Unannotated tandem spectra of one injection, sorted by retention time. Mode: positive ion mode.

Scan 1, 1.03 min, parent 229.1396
101.0593: 1000
111.0439: 1000
129.0540: 183
157.9664: 88
114.9477: 84
155.9735: 64
102.9639: 37

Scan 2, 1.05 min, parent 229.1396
101.0593: 1000
111.0439: 989
129.0545: 223
157.9649: 35

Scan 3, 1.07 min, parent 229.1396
111.0439: 1000
101.0596: 885
129.0547: 150
101.9584: 37

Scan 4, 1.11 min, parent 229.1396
101.0599: 1000
111.0441: 965
129.0545: 124
101.9634: 65

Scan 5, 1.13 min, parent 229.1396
101.0596: 1000
111.0440: 926
129.0547: 182
101.9654: 41

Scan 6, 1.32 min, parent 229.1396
101.0595: 1000
111.0437: 839
129.0552: 139

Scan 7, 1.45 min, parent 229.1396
101.0597: 1000
111.0441: 940
129.0543: 149
147.1189: 36

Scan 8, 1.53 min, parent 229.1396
111.0442: 1000
101.0596: 921
129.0548: 133
101.9649: 39

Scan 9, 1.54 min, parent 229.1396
111.0440: 1000
101.0596: 951
129.0543: 158

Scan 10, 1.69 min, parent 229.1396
111.0435: 1000
101.0593: 851
129.0551: 150
102.9642: 42
123.0792: 36
115.0373: 34

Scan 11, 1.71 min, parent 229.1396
101.0596: 1000
111.0441: 728
129.0545: 116
102.9634: 22

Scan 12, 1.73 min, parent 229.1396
101.0599: 1000
111.0442: 944
129.0545: 117
123.0816: 22

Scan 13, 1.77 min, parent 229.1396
101.0595: 1000
111.0437: 983
129.0551: 213
123.0813: 39

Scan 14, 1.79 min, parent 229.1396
101.0595: 1000
111.0438: 987
129.0545: 209
123.0798: 47

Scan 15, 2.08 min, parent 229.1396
101.0597: 1000
111.0442: 938
129.0546: 129
115.0359: 55

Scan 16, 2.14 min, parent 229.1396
101.0596: 1000
111.0439: 923
129.0545: 137
101.0962: 39

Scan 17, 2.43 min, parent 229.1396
101.0595: 1000
111.0438: 810
129.0550: 122
115.0355: 51

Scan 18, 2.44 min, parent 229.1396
111.0437: 1000
101.0593: 927
129.0548: 142
115.0362: 47

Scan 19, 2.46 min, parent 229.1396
101.0596: 1000
111.0439: 958
129.0545: 202
115.0381: 53

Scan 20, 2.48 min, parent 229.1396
101.0594: 1000
111.0436: 724
129.0544: 106

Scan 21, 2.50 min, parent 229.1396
101.0598: 1000
111.0438: 993
129.0546: 178
141.0894: 32

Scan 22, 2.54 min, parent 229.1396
111.0441: 1000
101.0596: 885
129.0546: 197
101.0955: 44

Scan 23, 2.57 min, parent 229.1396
111.0441: 1000
101.0597: 934
129.0549: 109
141.0904: 71

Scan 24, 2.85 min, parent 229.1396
101.0595: 1000
111.0439: 938
129.0545: 143
147.1171: 29

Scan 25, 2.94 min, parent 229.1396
111.0443: 1000
101.0598: 974
129.0545: 194
105.0678: 23

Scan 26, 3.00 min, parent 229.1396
111.0441: 1000
101.0594: 773
129.0549: 169
105.0711: 39

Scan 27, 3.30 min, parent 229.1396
101.0594: 1000
111.0441: 975
129.0552: 163
123.0795: 41

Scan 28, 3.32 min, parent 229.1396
111.0438: 1000
101.0598: 855
129.0543: 122
141.0938: 22

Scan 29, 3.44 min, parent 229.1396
101.0596: 1000
111.0440: 888
129.0530: 137
141.0876: 40

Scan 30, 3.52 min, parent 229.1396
101.0596: 1000
111.0443: 827
129.0554: 133
105.0701: 37

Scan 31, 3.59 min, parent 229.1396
111.0438: 1000
101.0597: 717
129.0554: 130
135.0809: 48

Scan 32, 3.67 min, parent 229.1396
101.0597: 1000
111.0437: 802
129.0530: 129
123.0793: 46

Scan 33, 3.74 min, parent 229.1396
101.0597: 1000
111.0438: 868
129.0548: 238
101.0943: 44

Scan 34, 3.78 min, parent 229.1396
111.0440: 1000
101.0593: 983
129.0543: 164
146.9735: 41

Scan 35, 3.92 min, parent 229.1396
101.0592: 1000
111.0438: 975
129.0545: 269
100.9569: 52

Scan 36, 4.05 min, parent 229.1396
111.0441: 1000
101.0597: 817
129.0547: 173
123.0810: 48

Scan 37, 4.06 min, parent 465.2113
465.2114: 1000
419.2069: 196
438.2024: 108
437.2179: 41

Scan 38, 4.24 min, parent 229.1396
101.0595: 1000
111.0437: 810
229.1399: 206
129.0549: 175
146.9735: 43

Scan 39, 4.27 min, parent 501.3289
501.3277: 1000
210.1483: 204
382.2365: 142
337.2109: 107
272.1968: 83
255.1693: 72
354.2389: 65
456.2986: 65
182.1553: 52
244.2004: 29

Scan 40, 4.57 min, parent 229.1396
111.0439: 1000
101.0595: 833
129.0546: 201

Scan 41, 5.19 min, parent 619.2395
487.1604: 1000
451.1391: 365
387.1078: 237
469.1487: 230
601.2315: 221
365.0993: 135
619.2360: 129
115.0760: 115
433.1330: 108
441.1598: 96
501.1772: 93
505.1702: 90
427.1398: 88
487.1354: 74
423.1482: 61
409.1383: 50

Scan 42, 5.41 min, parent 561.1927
525.1761: 1000
451.1372: 408
427.1394: 289
421.1282: 223
409.1300: 220
469.1512: 148
117.0546: 146
347.0919: 113
423.1431: 112
319.0958: 84
507.1642: 71
543.1846: 70
415.1162: 67
321.0779: 53
463.1371: 53
377.1003: 42
439.1401: 37
389.1065: 31
489.1493: 28
305.0809: 28

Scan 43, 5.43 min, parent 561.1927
525.1755: 1000
451.1390: 404
427.1382: 223
421.1285: 223
117.0545: 157
409.1274: 156
423.1425: 145
543.1863: 122
347.0916: 107
469.1484: 84
507.1654: 70
433.1280: 57
463.1364: 54
319.0966: 47
377.1003: 44
439.1390: 39
415.1144: 34
371.0927: 30
389.1009: 26
293.0822: 24
395.1111: 21

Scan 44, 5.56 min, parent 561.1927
533.1805: 1000
111.0443: 501
415.1181: 222
450.1314: 213
387.0878: 207
422.1361: 180
347.0918: 143
387.1223: 141
359.0927: 111
388.0921: 95
319.0941: 92
360.0978: 77
375.0923: 65
451.1445: 57
397.1079: 55
371.0920: 47
321.0775: 45
421.1341: 45
293.0795: 39
432.1197: 35

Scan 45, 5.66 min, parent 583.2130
583.2172: 1000
469.1492: 469
451.1391: 409
565.2054: 220
523.1966: 94
537.2170: 84
453.1548: 65
115.0750: 64
435.1449: 63
423.1462: 56
541.2109: 36
417.1352: 31
365.1029: 31
389.1034: 21
423.1219: 17
433.1293: 16
547.2035: 15

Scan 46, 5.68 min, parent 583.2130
583.2176: 1000
469.1497: 515
451.1382: 359
565.2064: 158
523.1972: 87
537.2112: 72
423.1433: 71
115.0753: 69
433.1283: 62
389.1014: 36
541.2060: 35
339.0871: 35
365.1043: 34
405.1329: 26
415.1183: 25
321.0760: 16
407.1136: 13
387.1207: 13
409.1292: 13
371.0914: 13
319.0957: 12
347.0903: 11

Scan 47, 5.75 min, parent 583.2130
583.2178: 1000
469.1490: 384
451.1393: 126
565.2062: 85
433.1259: 30
423.1472: 29
115.0750: 28
365.1027: 24
523.1981: 21
435.1420: 19
537.2106: 17
339.0857: 17
453.1531: 17
321.0743: 16
389.1030: 11
415.1179: 10

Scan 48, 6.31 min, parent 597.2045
579.1872: 1000
561.1770: 915
597.1995: 757
533.1780: 438
433.1307: 285
111.0428: 227
537.1752: 221
517.1481: 200
389.1044: 187
407.1130: 182
365.0993: 179
351.0853: 144
347.0927: 125
519.1637: 120
497.1391: 106
323.0894: 89
431.1153: 48

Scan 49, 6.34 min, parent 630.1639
630.1640: 1000
612.1573: 365
501.1222: 271
526.1155: 216
130.0508: 139
508.1069: 102
483.1119: 101
556.1298: 93
594.1452: 84
525.1215: 80
507.1093: 75
550.1143: 59
480.1190: 49
421.0763: 47
568.1324: 46
584.1629: 46
566.1553: 42
594.1724: 37
552.1344: 35
490.0926: 34
538.1224: 34

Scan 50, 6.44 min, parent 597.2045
597.1990: 1000
579.1868: 918
561.1765: 773
533.1813: 468
111.0437: 452
483.1633: 405
551.1905: 269
537.1751: 264
407.1132: 231
433.1290: 225
517.1498: 194
389.1017: 184
451.1372: 170
405.1318: 157
377.1040: 135
391.1178: 129
425.1255: 118
415.1172: 105
347.0900: 102
365.1020: 99
367.0846: 97
469.1502: 86

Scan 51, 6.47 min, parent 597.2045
483.1640: 1000
597.1959: 906
561.1748: 646
579.1866: 621
111.0441: 241
551.1904: 208
533.1811: 199
465.1523: 195
433.1297: 150
579.2231: 136
469.1490: 125
365.1023: 114
537.1791: 112
451.1363: 103
407.1169: 101
335.0931: 91
389.1023: 91
517.1511: 87
405.1338: 84
361.1093: 77
377.1027: 76
391.1162: 69

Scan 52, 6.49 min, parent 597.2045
597.1979: 1000
483.1657: 971
561.1748: 714
579.1854: 461
465.1547: 207
533.1821: 136
579.2229: 112
365.0992: 108
551.1881: 97
111.0427: 82
447.1485: 79
451.1395: 79
537.1731: 78
407.1144: 77
433.1280: 77
469.1524: 77
415.1187: 73
335.0932: 72
389.1010: 65
405.1331: 61
347.0906: 59
517.1440: 57

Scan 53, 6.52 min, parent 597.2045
597.1976: 1000
561.1748: 985
579.1855: 757
483.1647: 469
533.1815: 267
433.1280: 192
465.1526: 150
551.1902: 140
451.1367: 131
365.1013: 130
371.0865: 113
389.1020: 108
537.1749: 103
407.1141: 102
111.0448: 99
469.1469: 93
141.0543: 80
387.1234: 78
347.0955: 72
499.1343: 65
367.0826: 46

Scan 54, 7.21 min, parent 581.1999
581.1968: 1000
563.1889: 667
545.1812: 350
535.1894: 203
433.1304: 147
451.1402: 145
470.1586: 119
417.1331: 115
453.1535: 108
469.1475: 99
389.1025: 96
435.1452: 95
521.1754: 84
111.0440: 84
373.1090: 84
371.0966: 79
452.1475: 76
415.1172: 74
527.1708: 61
377.0975: 51
347.0907: 48
391.1179: 46

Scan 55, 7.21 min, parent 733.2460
733.2450: 1000
692.1442: 182
651.1147: 117
692.1125: 57
619.1815: 48
669.1224: 33
633.0945: 16

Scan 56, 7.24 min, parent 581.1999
581.1975: 1000
563.1896: 787
545.1817: 557
535.1913: 233
527.1705: 190
451.1402: 184
389.1017: 181
433.1261: 166
470.1537: 164
111.0436: 161
435.1433: 157
417.1337: 150
452.1444: 135
453.1548: 129
371.0920: 102
407.1104: 100
521.1779: 95
469.1513: 87
415.1170: 85
441.1329: 84
434.1363: 81
471.1456: 72

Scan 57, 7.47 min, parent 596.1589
492.1100: 1000
130.0500: 257
361.0504: 120
450.0984: 110
504.1100: 106
363.0697: 97
536.1423: 90
465.1003: 84
596.1612: 80
447.0901: 65
534.1272: 64
403.0620: 57
162.0209: 53
474.1080: 52
560.1398: 51
387.0707: 45
467.1170: 43
391.0653: 39
498.1011: 28
373.0542: 22

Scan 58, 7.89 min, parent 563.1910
563.1911: 1000
545.1804: 168
535.1956: 105
391.1188: 44
373.1047: 34

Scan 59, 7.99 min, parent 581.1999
581.1931: 1000
563.1847: 468
433.1278: 378
469.1500: 283
535.1877: 204
365.1019: 184
435.1439: 157
451.1391: 147
417.1324: 141
453.1531: 105
521.1750: 96
377.1008: 77
375.0856: 76
395.1129: 70
389.1017: 69
367.0814: 67
407.1113: 65
391.1117: 64
409.1174: 47
415.1145: 44
405.1338: 34
519.1525: 34

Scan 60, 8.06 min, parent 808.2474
808.2484: 1000
212.0590: 346
790.2388: 194
636.1760: 122
698.2118: 104
772.2289: 83
680.2010: 62
662.1904: 45
138.0220: 40
230.0698: 38
618.1645: 28
594.1628: 28
790.1807: 18
644.1835: 18
164.0382: 13
772.1888: 12
580.1890: 11

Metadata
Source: Streptomyces sp. MBT84
MS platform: Shimadzu 9030 QTOF mass spectrometer
Preparation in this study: Agar extracted with ethyl acetate, dissolved in MeOH; Shimadzu Nexera UPLC with HSS C18 column, 0.1% formic acid water/acetonitrile gradient, Shimadzu 9030 QTOF, ESI positive, data-dependent MS/MS.
Run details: dose: 100 µM; treatment: catechol; material: agar culture extract; medium: minimal medium agar with 1% glycerol, 0.5% mannitol, 25 mM TES; time: 5 days
Title: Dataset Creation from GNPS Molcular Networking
